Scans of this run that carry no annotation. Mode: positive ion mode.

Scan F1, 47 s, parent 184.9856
98.9708,49  101.9510,40  117.9893,43  119.9525,44  125.9814,37  139.9813,43  143.9937,100  161.9745,99  162.0149,48  180.9832,36

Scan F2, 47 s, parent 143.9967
84.9590,100  98.9589,44  100.0358,36  101.9619,44  120.0477,37  122.0172,34  125.9826,34  138.9990,35  141.9800,38  143.9967,44

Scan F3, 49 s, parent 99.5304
79.0175,100  87.0057,94  90.0077,49  96.0066,38  96.0261,9  97.0282,96

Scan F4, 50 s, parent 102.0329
79.0149,68  84.9587,62  86.9834,19  88.0227,100  90.0058,6  97.0279,55  100.0308,50

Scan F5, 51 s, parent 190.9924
116.9662,14  126.9546,11  139.9786,15  140.9938,11  147.0467,12  148.9745,10  149.9628,17  166.9786,19  167.9761,100  190.9960,11

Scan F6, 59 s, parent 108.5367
79.0196,73  87.0061,56  88.0216,100  89.9598,67  90.9499,54  97.0325,80  99.1117,19

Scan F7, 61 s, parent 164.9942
87.0449,66  124.0886,100  140.9793,58  141.9773,59  145.0195,83  146.9364,62  147.9480,78  148.9654,58  155.9690,84  159.9897,76

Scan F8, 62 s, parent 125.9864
84.9597,100  84.9760,59  91.0788,50  106.9650,34

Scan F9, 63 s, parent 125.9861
81.0668,67  84.9615,100  102.9705,73  106.9937,62  109.0343,77

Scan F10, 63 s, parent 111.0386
87.0030,100  97.0264,31

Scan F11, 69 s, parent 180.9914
95.9737,81  97.9684,65  113.9729,40  139.9664,38  139.9816,42  140.9683,35  141.9574,100  141.9811,38  158.9750,45  159.9717,66

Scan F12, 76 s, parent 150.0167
84.9599,61  85.0185,20  88.0125,58  89.0583,43  91.9998,46  97.0994,48  105.9704,41  130.9624,46  132.0048,82  150.0136,100

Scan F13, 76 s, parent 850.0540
261.9770,40  395.8479,41  451.9584,37  567.9547,36  599.9882,51  625.9272,42  709.7736,50  737.9244,43  761.7366,38  808.0084,100

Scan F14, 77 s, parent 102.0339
79.0174,100  83.9075,7  84.9592,25  88.0221,63  89.0243,13  97.0271,56  100.0312,23

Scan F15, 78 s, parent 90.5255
79.0180,64  87.0044,11  88.0239,100

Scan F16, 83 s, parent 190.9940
86.9765,16  116.9643,15  119.0478,15  139.9803,21  143.9980,27  144.9747,16  149.9685,21  155.0669,15  156.0489,15  167.9773,100

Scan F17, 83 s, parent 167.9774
84.9618,24  116.9671,26  139.9805,18  141.0774,18  144.9617,32  146.0297,18  149.9405,19  149.9663,27  155.9903,21  167.9789,100

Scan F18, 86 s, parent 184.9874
117.9841,42  125.0308,41  125.0775,36  125.9869,46  126.1247,40  143.9947,37  160.9948,44  162.0063,100  166.0720,36  182.1091,38

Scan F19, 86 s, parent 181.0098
94.0244,31  95.9742,38  139.9270,41  139.9632,61  140.9661,29  141.9648,39  156.9838,31  158.9767,32  159.9700,100  164.9886,32

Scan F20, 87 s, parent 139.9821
82.0243,33  95.0876,16  96.9598,16  98.9562,21  116.9673,36  117.9637,24  120.9734,15  123.0796,16  128.0251,18  139.9813,100

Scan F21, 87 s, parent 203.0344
84.9594,48  111.9864,41  139.9830,41  143.9988,54  145.0026,50  160.9642,57  160.9844,98  162.0090,100  182.0551,43  186.9605,44

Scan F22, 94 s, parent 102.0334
79.0170,100  84.9596,26  88.0221,58  89.0222,32  92.0833,20  97.0276,11  98.0259,38  99.0166,28  100.0182,26  100.0337,36

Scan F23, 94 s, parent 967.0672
192.9465,20  299.9245,21  529.8738,25  612.8863,25  677.9732,25  780.0319,25  876.1485,22  877.4908,21  922.0054,100  922.9949,25

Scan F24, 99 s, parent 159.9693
97.0637,74  98.9691,55  116.9596,52  118.9418,52  127.9801,51  135.9943,51  141.9607,81  142.9569,76  151.9748,72  159.9720,100

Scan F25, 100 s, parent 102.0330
79.0179,100  84.9576,94  88.0213,60  97.0284,79

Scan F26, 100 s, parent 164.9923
81.9463,99  105.0673,97  114.9770,67  122.9738,99  123.9658,69  124.0388,77  125.9855,100  156.9562,66  160.9996,66  163.0825,89

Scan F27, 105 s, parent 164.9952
84.9631,80  100.9888,70  104.9816,93  113.9622,96  124.0862,84  138.0258,98  138.0515,96  142.9675,93  146.9410,84  154.0355,100

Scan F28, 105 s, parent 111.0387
77.9976,25  79.0140,10  87.0034,79  88.0231,65  90.0078,31  90.0814,10  91.0274,20  97.0274,100  99.0142,61  99.9167,12

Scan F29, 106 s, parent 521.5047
143.9938,55  229.9237,43  301.0128,43  332.9922,42  352.9649,57  380.7743,48  482.9215,55  489.2950,41  498.4952,100  507.5191,44

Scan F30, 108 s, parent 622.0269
105.0303,17  163.0060,16  172.0896,16  289.9405,17  318.8157,20  395.0150,17  484.3644,16  545.7839,17  558.0228,17  622.0256,100

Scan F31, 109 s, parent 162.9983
84.9586,18  116.9506,17  125.9858,18  138.9849,22  139.9820,100  144.9902,17  148.9794,18  149.9833,21  151.0615,17  163.0008,27

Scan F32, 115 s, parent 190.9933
108.9396,17  116.9637,13  125.9869,11  130.0871,13  139.9815,21  147.9452,12  149.9652,21  167.9774,100  168.9829,14  172.0636,11

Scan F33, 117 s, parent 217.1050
125.9859,25  158.9924,25  176.9327,52  183.0891,26  184.9581,26  194.9439,71  194.9757,23  200.1656,32  200.9591,35  217.1039,100

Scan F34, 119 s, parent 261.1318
85.0382,17  143.9962,16  162.0130,17  181.0129,16  218.0260,15  221.0484,13  223.9845,21  236.9528,17  252.8528,13  261.1331,100

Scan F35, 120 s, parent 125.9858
84.9584,100  85.0491,52  102.9683,36  107.0758,14  109.1077,55  124.0320,56

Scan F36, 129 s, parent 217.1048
101.0564,31  148.9962,36  174.9334,34  176.9307,38  181.0445,35  189.0167,31  194.9478,33  199.8611,36  205.0691,33  217.1032,100

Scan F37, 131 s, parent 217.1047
117.9786,12  125.9815,14  133.9223,16  157.9463,16  158.0588,14  183.0999,21  184.1102,13  190.9547,19  206.0045,13  217.1045,100

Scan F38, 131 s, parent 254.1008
133.0839,28  165.9743,33  168.0426,27  172.0976,100  175.1497,30  186.1120,29  194.0747,46  197.0748,29  239.1512,49  254.1035,81

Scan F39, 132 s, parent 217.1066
86.0607,39  123.0707,42  151.0373,36  158.0789,36  177.9340,37  191.0125,36  192.9988,34  193.9501,36  200.1119,39  217.1076,100

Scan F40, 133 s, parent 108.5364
86.0034,20  87.0038,15  89.5104,20  96.0144,25  96.2990,29  97.5115,21  98.5108,100  98.5795,7  99.5293,17  108.5331,16

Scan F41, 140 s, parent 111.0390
79.0158,18  87.0066,41  88.0236,61  91.0255,14  97.0274,51  97.9903,14  99.0116,100  102.0364,22  105.0121,21  109.0310,17

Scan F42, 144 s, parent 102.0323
79.0159,100  79.0581,4  84.9593,32  88.0226,93  91.0226,29  97.0291,21  97.1105,8  99.0282,18

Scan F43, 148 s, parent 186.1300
84.9550,100  102.9664,84  126.0620,83  139.0298,83  144.0011,87  145.1031,80  162.9631,87  163.0062,88  163.1117,90  163.9417,85

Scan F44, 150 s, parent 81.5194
79.0179,100  79.1358,14  79.5183,29

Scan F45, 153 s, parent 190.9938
95.0854,10  121.9738,29  130.0824,14  138.9873,10  139.9829,19  149.9656,38  151.0713,12  167.9770,100  168.9778,22  169.9772,13

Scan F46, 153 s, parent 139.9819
82.0210,22  94.9866,23  99.9583,15  115.9980,19  116.9655,20  117.9656,17  119.0109,25  121.9731,23  122.9757,27  139.9820,100

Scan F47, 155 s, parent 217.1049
154.9524,75  154.9945,65  158.0540,65  158.0865,75  170.9729,65  177.9818,69  181.0158,69  186.0687,69  195.9322,100  208.0186,65

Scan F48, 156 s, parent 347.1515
153.0550,34  161.0625,35  184.0887,32  211.0716,100  225.1466,40  250.0660,30  251.1057,50  311.1264,50  316.0425,39  336.0908,33

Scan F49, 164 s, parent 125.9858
84.9593,100  90.9761,51  103.0329,37  113.0364,25

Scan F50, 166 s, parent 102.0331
79.0156,84  84.9575,12  88.0221,100  91.0293,39  91.8601,5  97.0283,51

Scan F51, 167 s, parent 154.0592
82.0398,14  108.0843,23  113.9653,25  127.0396,43  128.9783,28  135.9570,22  141.0247,29  141.0554,19  143.0459,18  154.0601,100

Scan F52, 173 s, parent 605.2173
135.0475,60  137.0650,39  167.0645,46  303.0620,37  331.1157,36  447.0281,36  491.9772,54  497.0483,37  585.0547,43  605.2195,100

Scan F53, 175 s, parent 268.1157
101.0595,100  123.0837,60  172.1005,79  186.1120,75  204.0809,55  249.0729,61  249.1100,69  251.1260,76  264.9018,57  268.1134,80

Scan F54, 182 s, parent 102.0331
79.0166,100  88.0227,90  89.0202,36  91.0236,58  97.0107,35  97.0287,49  100.0295,39  100.1155,17

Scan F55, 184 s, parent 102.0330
79.0174,32  84.9610,33  88.0209,100  88.1032,9  97.0242,66

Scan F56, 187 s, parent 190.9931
95.0836,15  98.9571,17  113.9367,14  121.9703,15  137.0954,15  149.9656,39  160.0598,21  167.9767,100  172.0976,16  185.9926,16

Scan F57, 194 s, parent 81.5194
79.0157,100

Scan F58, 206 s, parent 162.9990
101.0945,39  109.0391,59  112.9560,47  121.9721,35  128.0472,48  137.0625,58  139.9860,100  140.9769,42  146.9359,40  162.9957,43

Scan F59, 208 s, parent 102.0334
75.0066,15  78.8904,15  79.0178,44  84.9591,22  88.0237,100  89.0184,14  91.0274,28  97.0282,42  99.0303,16  102.0325,15

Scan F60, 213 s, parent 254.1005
97.9683,62  153.0666,49  158.0307,49  160.0793,59  172.0908,100  175.1145,50  195.1417,57  231.9956,67  239.1530,56  254.0977,90

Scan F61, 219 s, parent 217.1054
126.1401,15  145.9809,14  158.0839,14  176.9461,16  193.9501,17  194.9870,15  195.1648,14  195.9906,14  210.8439,19  217.1059,100

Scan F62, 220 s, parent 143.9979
84.9574,65  85.0254,32  97.9903,42  115.9575,31  121.9638,44  122.0166,100  125.9838,28  127.0483,44  127.0841,56  144.0011,26

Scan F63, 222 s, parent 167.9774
84.9581,31  109.1016,53  125.0880,26  133.0472,29  139.0039,28  143.9967,55  145.0624,26  149.9681,42  165.0713,31  167.9763,100

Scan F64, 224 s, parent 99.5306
88.0228,100  93.0492,16  96.0087,60  97.0310,70  97.9884,58  98.0258,37

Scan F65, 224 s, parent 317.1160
107.0553,76  110.9745,57  115.0408,57  116.0431,57  185.0420,100  207.0304,61  234.0635,58  260.1061,84  268.1091,73  290.0457,61

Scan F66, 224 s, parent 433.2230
107.0475,52  131.0481,66  135.0452,57  147.0832,53  159.0804,51  169.0932,72  175.1049,52  185.0985,55  213.1321,59  307.1702,100

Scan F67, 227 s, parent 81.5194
79.0176,100

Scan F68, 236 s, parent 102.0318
79.0169,100  88.0206,48  97.0322,46

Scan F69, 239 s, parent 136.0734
109.0948,31  114.9720,87  115.0488,48  136.0728,100

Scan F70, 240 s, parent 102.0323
79.0171,49  79.0331,18  83.0511,22  84.9535,14  88.0228,100  90.0885,19  90.9947,11  91.0307,23  97.0309,28  100.0335,16

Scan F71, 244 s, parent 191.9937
75.0305,43  139.9852,72  141.0032,44  148.9745,46  149.9648,80  167.9797,100  169.0799,73  169.9722,67  172.9593,50  181.0661,49

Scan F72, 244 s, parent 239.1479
82.0253,44  85.1030,79  133.0836,100  172.0947,46  185.0309,47  191.0285,45  194.1685,47  200.0946,56  203.0868,49  232.8903,54

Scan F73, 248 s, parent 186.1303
75.0253,18  84.9609,23  99.0616,18  114.9637,20  127.0927,27  143.9958,28  145.1040,25  162.0062,21  163.1140,100  186.1292,25

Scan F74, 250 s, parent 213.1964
89.0577,45  106.0640,34  144.0010,74  147.1217,37  171.0949,37  171.9489,37  172.1047,54  179.1400,34  197.1528,38  213.1964,100

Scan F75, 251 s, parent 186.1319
127.0939,44  135.0616,25  135.0870,30  144.0000,43  145.1080,26  153.0601,29  162.0108,39  163.1172,100  164.0615,56  181.9828,23

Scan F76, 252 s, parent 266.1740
87.0431,20  101.9664,18  110.1051,24  136.0687,22  172.0928,20  173.0356,18  180.1797,24  181.0882,24  226.9525,20  266.1777,100

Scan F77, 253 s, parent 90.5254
79.0170,100  87.9487,14  87.9618,13  88.0227,100  88.9378,4

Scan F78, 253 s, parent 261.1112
84.9613,77  134.0100,53  145.0003,56  174.9500,72  181.0533,100  186.1122,56  202.1197,55  204.0265,72  220.9188,59  251.0797,68

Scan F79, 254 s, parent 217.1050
83.0298,58  118.0847,54  144.1015,44  144.9907,76  153.0945,47  154.0949,46  190.0029,62  195.0373,52  199.1234,60  217.1083,100

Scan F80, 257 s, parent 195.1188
90.0624,26  126.9742,17  136.0731,100  136.9277,23  137.0813,20  138.0537,17  159.0075,20  182.0817,23  193.0594,27  195.1174,23

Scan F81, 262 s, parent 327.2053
162.0046,18  165.0555,22  168.0653,19  192.1374,22  214.1218,100  215.1201,48  283.1719,18  297.2093,21  314.1393,19  317.1913,21

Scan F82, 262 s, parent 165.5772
82.0635,43  84.9580,47  96.0797,63  111.1165,80  121.1086,24  124.0885,21  136.0541,27  138.1264,100  154.0721,25  163.0738,29

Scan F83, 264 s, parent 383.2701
93.0701,42  192.1388,100  193.1391,55  230.1343,48  231.1549,46  232.8508,44  268.1246,49  284.1028,65  324.9897,46  331.2162,49

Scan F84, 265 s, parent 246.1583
82.0243,20  84.0162,20  97.0320,20  101.0565,18  141.0930,18  185.1121,21  186.1128,21  186.1414,25  187.1220,100  229.1312,18

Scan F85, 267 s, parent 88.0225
87.0001,92  88.0361,100

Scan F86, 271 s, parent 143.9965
84.9581,55  88.0230,49  97.0791,5  104.0058,35  121.9627,55  125.9821,98  126.9786,18  127.0368,66  137.9672,41  143.9960,100

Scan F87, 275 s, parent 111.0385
79.0168,47  87.0020,63  88.0237,100  96.0067,36  97.0275,76  99.0089,63  100.0149,55  106.0640,21  108.0181,46

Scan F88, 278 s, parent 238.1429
109.0660,61  124.0362,53  143.0004,58  178.0900,100  193.1447,57  209.9350,73  215.0590,67  228.0760,61  234.0933,53  238.1420,96

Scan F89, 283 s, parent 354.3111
136.1236,16  163.0032,21  189.1097,19  240.2197,17  282.2761,38  294.2826,16  320.2662,25  321.2585,18  335.0880,19  354.3103,100

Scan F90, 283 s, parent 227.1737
97.9940,64  110.1025,75  114.0867,100  143.9947,55  162.0077,100  170.0195,57  183.1210,55  204.0170,57  211.1725,54  220.9887,62

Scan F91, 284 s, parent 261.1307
113.0618,25  138.0701,41  162.0075,29  167.9755,27  177.9392,23  221.0402,26  238.0274,25  239.9276,20  241.2259,20  261.1302,100

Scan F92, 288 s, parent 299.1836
121.1042,77  173.0008,75  185.9840,68  210.9443,88  238.0122,81  239.0286,95  249.0381,88  256.9086,100  276.0244,79  283.1786,74

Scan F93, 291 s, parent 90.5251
79.0177,24  79.5168,23  82.0219,25  85.5156,19  85.7640,10  88.0229,100  88.5220,19

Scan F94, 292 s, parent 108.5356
86.0257,41  90.9478,23  97.0284,100  97.9923,49  98.9221,12  99.0086,35  106.0375,44

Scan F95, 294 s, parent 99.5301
86.9296,32  87.0063,100  88.0230,35  97.0254,68

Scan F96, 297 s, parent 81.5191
76.2671,4  79.0158,100

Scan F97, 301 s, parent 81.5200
79.0158,100

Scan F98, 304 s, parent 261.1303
131.0502,68  143.9962,100  179.0015,68  186.1145,70  190.0024,88  203.0389,81  214.9339,80  220.9478,91  221.0099,70  230.0503,72

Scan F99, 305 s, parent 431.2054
109.1015,38  133.0656,100  134.0730,61  188.1081,40  247.0348,43  280.1961,37  303.1727,41  317.2097,48  350.0130,40  401.2036,41

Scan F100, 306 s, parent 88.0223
86.5021,43  88.0213,100

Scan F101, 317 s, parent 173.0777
83.0839,69  110.9744,95  113.0701,59  115.0960,60  120.0172,65  122.0184,80  128.0742,100  128.9894,59  161.0496,73  173.0778,77

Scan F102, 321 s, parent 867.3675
453.0914,6  453.1675,100  454.1714,15  455.1688,22  478.1618,5  518.2888,6  579.2591,5  625.3753,5  661.4244,6  738.2373,5

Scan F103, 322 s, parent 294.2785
109.0992,13  123.1188,11  143.1026,14  179.1421,13  186.0978,12  189.1096,12  210.1711,15  246.0102,11  265.2511,17  294.2781,100

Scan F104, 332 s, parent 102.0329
79.0170,88  88.0212,100  88.1129,5  89.0692,24  96.9932,24  97.0276,71  98.0299,25  100.0314,23

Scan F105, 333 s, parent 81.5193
78.9804,32  79.0166,100  79.9446,9

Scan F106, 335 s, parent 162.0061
84.9575,18  138.9851,33  139.9870,43  143.9950,28  162.0056,100

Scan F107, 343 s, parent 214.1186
125.9837,73  136.9277,68  139.0788,74  143.9962,95  155.1453,66  162.0125,97  165.0227,48  186.9238,100  197.1500,68  207.0474,71

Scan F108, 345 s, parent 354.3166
86.1031,39  99.0817,38  124.1184,46  230.1380,40  249.1958,37  266.9937,37  313.3233,38  322.9508,40  331.2063,100  354.3135,50

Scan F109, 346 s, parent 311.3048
164.9306,55  177.1680,83  220.9299,68  239.1550,54  252.2617,66  254.1017,70  254.1567,95  269.1873,55  275.2030,55  293.2099,100

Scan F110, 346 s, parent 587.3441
228.1273,54  322.1291,54  331.7415,95  346.9544,46  415.2396,100  464.2656,51  479.1364,46  490.8000,46  511.5803,47  570.3478,49

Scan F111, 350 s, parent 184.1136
87.0411,26  101.9502,31  105.0321,25  152.9985,29  159.9692,23  161.0854,22  161.9744,25  162.0130,26  170.0383,24  184.1132,100

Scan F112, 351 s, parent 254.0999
87.0428,100  121.0979,40  125.0348,40  175.1469,46  192.9268,39  193.9998,40  195.0868,41  214.1535,43  219.2165,40  224.0290,46

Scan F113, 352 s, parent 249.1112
90.0568,61  127.0459,41  133.0654,46  136.0750,100  137.0441,50  150.0687,48  152.0431,59  155.0859,49  200.8746,38  237.1608,49

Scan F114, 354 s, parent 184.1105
85.0729,22  127.0750,21  143.9556,24  143.9975,46  159.9792,21  162.8106,22  163.1151,22  163.9440,26  169.0883,27  184.1114,100

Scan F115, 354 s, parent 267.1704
97.0595,14  98.9829,100  186.1138,17  188.0370,19  202.0542,12  211.1296,16  225.0956,17  238.0495,16  259.1447,14  262.1104,15

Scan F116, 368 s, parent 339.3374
87.0393,16  112.1170,17  127.1449,18  131.0984,15  191.1804,16  223.9016,18  269.2045,16  288.8792,15  303.2495,16  339.3386,100

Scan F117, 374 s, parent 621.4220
121.1068,46  160.9229,61  172.0950,100  227.9415,42  233.1974,44  284.0600,45  304.1742,51  420.9951,45  541.3254,53  547.7835,42

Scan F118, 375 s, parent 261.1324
126.9764,61  134.9989,74  143.9962,88  162.9984,74  210.0998,88  220.9448,65  221.0690,67  232.9816,84  245.1228,72  250.9972,100

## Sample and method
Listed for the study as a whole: Homo sapiens, environmental samples
Instrument: maXis
Preparation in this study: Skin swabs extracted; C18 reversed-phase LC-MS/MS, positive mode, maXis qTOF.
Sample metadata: material: Purel hand sanitizer; method: C18 reversed-phase, positive mode, maXis
Data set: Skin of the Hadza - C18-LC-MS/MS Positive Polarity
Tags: food, honey, plants, environment
Repository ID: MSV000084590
